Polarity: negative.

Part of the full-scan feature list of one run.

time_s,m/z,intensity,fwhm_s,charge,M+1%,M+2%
175,162.896,1.1e1,4,-,-,-
175,115.920,8.1e0,5,-,-,-
176,315.066,1.3e1,2,-,-,-
176,146.941,1.1e1,4,-,-,-
177,103.926,9.1e0,7,-,-,-
178,456.981,5.8e1,3,1,26,-
178,183.018,1.5e1,4,-,-,-
178,773.125,5.1e1,2,-,-,-
178,466.014,4.5e1,2,-,-,-
178,152.895,2.9e1,4,-,-,-
178,359.009,1.9e1,5,-,-,-
179,480.977,3.3e1,3,-,-,-
179,781.089,1.7e1,4,-,-,-
179,549.061,3.8e1,2,-,-,-
180,158.977,1.5e1,4,-,-,-
181,611.143,1.8e1,5,-,-,-
183,450.044,1.2e1,5,-,-,-
185,183.016,1.8e1,10,-,-,-
185,128.925,9.1e0,2,-,-,-
185,612.133,7.3e0,5,-,-,-
185,408.044,6.1e1,3,-,-,-
187,172.829,1.0e1,6,-,-,-
187,863.079,4.8e1,2,-,-,-
187,519.960,4.6e1,3,-,-,-
187,472.956,3.6e1,4,-,-,-
187,514.966,2.6e1,4,-,-,-
188,520.957,3.4e1,3,-,-,-
188,274.986,1.9e1,2,-,-,-
188,115.927,7.4e0,5,-,-,-
188,168.835,8.1e0,3,-,-,-
189,534.950,1.9e1,4,-,-,-
189,102.949,1.7e1,16,-,-,-
189,170.835,1.4e1,3,-,-,-
189,797.072,1.2e1,2,-,-,-
189,306.071,1.1e1,4,-,-,-
191,132.869,8.1e0,5,-,-,-
193,385.103,2.2e1,5,-,-,-
194,137.010,6.9e1,22,-,-,-
194,135.044,1.4e1,3,-,-,-
195,209.046,4.3e1,4,-,-,-
195,193.053,3.6e1,2,-,-,-
196,170.835,1.4e1,4,-,-,-
196,162.980,9.1e0,4,-,-,-
197,436.046,1.8e1,4,-,-,-
197,152.899,9.3e0,4,-,-,-
198,917.258,1.3e1,3,-,-,-
198,146.939,9.8e0,4,-,-,-
198,306.067,9.1e0,3,-,-,-
201,165.055,4.8e1,2,-,-,-
203,964.138,6.3e1,3,-,-,-
203,965.122,3.6e1,3,-,-,-
203,1039.117,3.2e1,3,-,-,-
203,503.975,1.1e1,7,-,-,-
203,860.205,6.8e1,3,-,-,-
203,996.077,6.7e1,3,-,-,-
203,545.012,4.9e1,4,-,-,-
203,642.982,3.2e1,5,-,-,-
203,195.033,2.8e1,3,-,-,-
203,869.071,2.1e1,3,-,-,-
203,574.059,1.4e1,4,-,-,-
203,115.916,1.1e1,6,-,-,-
204,274.994,4.8e1,3,-,-,-
204,420.035,4.4e1,5,-,-,-
204,168.891,1.7e1,3,-,-,-
204,445.040,5.8e1,4,-,-,-
204,517.026,2.6e1,6,-,-,-
204,446.275,2.6e1,3,-,-,-
204,226.879,2.2e1,4,-,-,-
204,453.042,2.1e1,5,-,-,-
204,449.842,1.3e1,4,-,-,-
204,386.056,1.3e1,4,-,-,-
204,174.831,8.1e0,5,-,-,-
205,517.980,4.8e1,4,-,-,-
205,548.974,3.0e1,3,-,-,-
205,517.016,2.5e1,4,-,-,-
205,599.953,9.4e0,4,-,-,-
205,170.831,3.4e1,3,-,-,-
205,784.140,2.4e1,3,-,-,-
205,502.966,2.0e1,4,-,-,-
205,469.027,1.7e1,4,-,-,-
206,530.041,6.5e1,3,-,-,-
206,886.091,4.8e1,3,-,-,-
206,531.042,3.7e1,3,-,-,-
206,480.047,2.9e1,3,-,-,-
206,543.972,1.8e1,5,-,-,-
206,521.012,1.5e1,2,-,-,-
206,208.040,6.0e1,3,-,-,-
206,772.234,2.2e1,2,-,-,-
209,611.153,1.8e1,5,-,-,-
209,206.975,9.0e0,5,-,-,-
210,267.088,6.8e1,2,-,-,-
210,160.038,5.9e1,2,-,-,-
210,784.131,2.4e1,4,-,-,-
211,152.894,1.1e1,4,-,-,-
211,483.063,9.1e0,3,-,-,-
212,117.928,9.5e0,4,-,-,-
212,229.015,7.1e0,4,-,-,-
213,247.062,4.3e1,2,-,-,-
213,293.124,5.7e1,3,-,-,-
213,137.008,4.6e1,21,-,-,-
